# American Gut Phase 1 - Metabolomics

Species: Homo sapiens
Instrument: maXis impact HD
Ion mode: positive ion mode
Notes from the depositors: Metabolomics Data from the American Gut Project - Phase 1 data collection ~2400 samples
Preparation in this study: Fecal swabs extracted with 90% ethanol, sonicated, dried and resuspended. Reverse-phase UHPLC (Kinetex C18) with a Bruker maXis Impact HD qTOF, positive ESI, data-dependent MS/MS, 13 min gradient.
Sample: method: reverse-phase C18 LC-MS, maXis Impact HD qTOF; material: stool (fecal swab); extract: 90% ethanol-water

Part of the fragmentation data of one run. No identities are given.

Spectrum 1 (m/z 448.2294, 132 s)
mz_values = [216.120, 221.135, 249.123, 279.135, 297.145, 364.186, 365.193, 430.223, 431.217, 448.230]
intensity_values = [22, 22, 36, 23, 36, 100, 30, 63, 25, 81]

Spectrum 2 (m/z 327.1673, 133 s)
mz_values = [116.073, 131.003, 195.106, 196.118, 205.000, 213.140, 239.102, 281.995, 309.157, 327.165]
intensity_values = [15, 10, 10, 13, 9, 9, 10, 11, 10, 100]

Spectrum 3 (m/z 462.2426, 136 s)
mz_values = [134.063, 136.084, 152.080, 178.099, 180.078, 280.172, 306.941, 416.235, 418.233, 462.241]
intensity_values = [3, 10, 3, 3, 13, 3, 4, 9, 4, 100]

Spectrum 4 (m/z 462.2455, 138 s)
mz_values = [180.077, 215.148, 219.090, 229.072, 413.193, 414.976, 416.245, 424.155, 460.115, 462.245]
intensity_values = [18, 5, 5, 6, 5, 5, 15, 5, 7, 100]

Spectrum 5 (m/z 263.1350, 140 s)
mz_values = [110.098, 132.101, 133.102, 134.071, 178.042, 229.093, 261.130]
intensity_values = [3, 4, 6, 2, 2, 2, 100]

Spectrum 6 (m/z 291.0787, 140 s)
mz_values = [160.114, 160.996, 207.057, 221.060, 231.085, 233.062, 265.094, 289.089, 289.140, 291.082]
intensity_values = [3, 4, 4, 4, 12, 3, 3, 100, 3, 53]

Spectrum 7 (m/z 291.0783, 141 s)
mz_values = [115.006, 177.041, 183.120, 221.069, 231.086, 233.059, 233.078, 271.265, 289.036, 289.090]
intensity_values = [3, 3, 2, 8, 12, 2, 3, 3, 3, 100]

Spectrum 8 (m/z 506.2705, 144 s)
mz_values = [134.070, 136.087, 178.100, 180.077, 181.082, 342.092, 460.269, 461.257, 481.973, 506.273]
intensity_values = [6, 4, 1, 14, 3, 2, 7, 2, 2, 100]

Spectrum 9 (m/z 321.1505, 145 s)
mz_values = [140.073, 164.070, 182.078, 183.098, 277.098, 278.180, 299.003, 303.139, 319.121, 321.152]
intensity_values = [10, 51, 20, 14, 17, 11, 11, 96, 17, 100]

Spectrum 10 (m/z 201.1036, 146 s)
mz_values = [79.019, 81.063, 98.053, 158.964, 166.048, 173.072, 174.072, 182.080, 187.076, 201.102]
intensity_values = [8, 6, 8, 11, 8, 14, 8, 7, 10, 100]

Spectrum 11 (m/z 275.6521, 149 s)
mz_values = [89.059, 90.063, 113.057, 134.069, 136.086, 159.089, 179.096, 180.076, 200.115, 224.101]
intensity_values = [36, 17, 10, 26, 18, 16, 20, 100, 10, 11]

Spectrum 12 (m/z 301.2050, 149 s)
mz_values = [89.059, 133.085, 134.088, 177.111, 195.123, 239.147, 283.175, 284.179]
intensity_values = [29, 30, 2, 12, 3, 3, 100, 11]

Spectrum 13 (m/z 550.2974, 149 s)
mz_values = [134.070, 135.078, 136.086, 180.074, 489.270, 504.291, 505.292, 506.299, 548.278, 550.297]
intensity_values = [9, 3, 7, 17, 3, 9, 5, 4, 5, 100]

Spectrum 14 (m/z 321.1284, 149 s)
mz_values = [261.131, 319.137, 321.130]
intensity_values = [7, 100, 32]

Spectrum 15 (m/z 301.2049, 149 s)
mz_values = [89.059, 133.085, 177.112, 195.122, 239.148, 283.175, 284.179, 285.180]
intensity_values = [23, 27, 13, 3, 3, 100, 12, 2]

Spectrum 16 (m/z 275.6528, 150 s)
mz_values = [89.059, 107.060, 134.072, 136.085, 138.076, 139.048, 157.084, 180.077, 224.103, 240.142]
intensity_values = [22, 11, 16, 14, 7, 7, 10, 100, 23, 7]

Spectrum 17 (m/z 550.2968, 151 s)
mz_values = [134.071, 136.089, 180.077, 181.079, 198.085, 265.154, 266.152, 504.295, 505.285, 550.297]
intensity_values = [6, 3, 18, 2, 2, 2, 2, 4, 2, 100]

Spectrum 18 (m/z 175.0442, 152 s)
mz_values = [86.096, 100.080, 104.030, 126.042, 132.101, 133.035, 142.039, 146.042, 155.047, 175.043]
intensity_values = [21, 3, 3, 5, 35, 3, 4, 27, 22, 100]

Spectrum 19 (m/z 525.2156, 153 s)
mz_values = [120.082, 171.084, 237.099, 319.129, 349.182, 350.186, 351.192, 522.263, 523.278, 525.216]
intensity_values = [2, 2, 2, 2, 86, 24, 5, 7, 3, 100]

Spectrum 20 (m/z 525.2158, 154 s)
mz_values = [349.184, 350.187, 351.159, 351.186, 352.116, 411.177, 428.085, 508.183, 522.269, 525.215]
intensity_values = [81, 18, 3, 3, 2, 2, 2, 3, 4, 100]

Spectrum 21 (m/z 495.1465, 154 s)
mz_values = [89.064, 205.033, 231.075, 237.072, 239.086, 281.092, 375.200, 376.206, 493.225, 495.151]
intensity_values = [2, 2, 3, 3, 2, 2, 15, 4, 3, 100]

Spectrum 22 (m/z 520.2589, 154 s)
mz_values = [87.042, 89.057, 133.087, 156.082, 327.202, 328.210, 341.181, 349.183, 476.255, 520.258]
intensity_values = [7, 8, 22, 7, 100, 25, 12, 27, 8, 17]

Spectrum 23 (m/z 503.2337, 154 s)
mz_values = [89.060, 133.085, 177.112, 186.043, 200.138, 308.204, 327.197, 328.212, 405.942, 501.181]
intensity_values = [25, 21, 31, 10, 10, 10, 100, 14, 11, 12]

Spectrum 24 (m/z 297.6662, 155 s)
mz_values = [89.058, 133.086, 134.071, 136.089, 180.078, 181.077, 211.110, 224.103, 240.134, 283.180]
intensity_values = [100, 36, 33, 16, 58, 15, 13, 18, 16, 14]

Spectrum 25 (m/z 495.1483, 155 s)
mz_values = [143.982, 147.114, 283.097, 319.176, 352.135, 375.197, 393.171, 415.193, 493.122, 495.150]
intensity_values = [2, 2, 2, 2, 3, 10, 3, 3, 2, 100]

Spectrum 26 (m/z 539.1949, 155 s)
mz_values = [124.997, 150.054, 241.008, 296.267, 363.163, 364.105, 370.145, 519.746, 536.236, 539.198]
intensity_values = [13, 10, 12, 10, 100, 11, 11, 10, 18, 54]

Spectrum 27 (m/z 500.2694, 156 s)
mz_values = [114.056, 149.021, 299.040, 327.200, 410.828, 423.164, 482.261, 483.256, 497.144, 498.161]
intensity_values = [20, 10, 10, 31, 10, 12, 100, 34, 29, 15]

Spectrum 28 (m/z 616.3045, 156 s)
mz_values = [228.912, 245.936, 246.923, 329.953, 393.969, 437.234, 475.995, 540.002, 543.295, 616.306]
intensity_values = [19, 16, 35, 18, 16, 28, 18, 17, 18, 100]

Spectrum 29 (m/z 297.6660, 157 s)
mz_values = [89.059, 107.059, 133.086, 134.073, 136.087, 157.083, 179.096, 180.077, 181.078, 224.104]
intensity_values = [69, 10, 20, 13, 16, 15, 17, 100, 11, 17]

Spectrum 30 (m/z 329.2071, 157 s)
mz_values = [89.059, 90.063, 133.086, 134.089, 177.112, 178.115, 221.138, 239.150, 283.175, 327.202]
intensity_values = [95, 6, 100, 10, 43, 6, 8, 8, 7, 95]
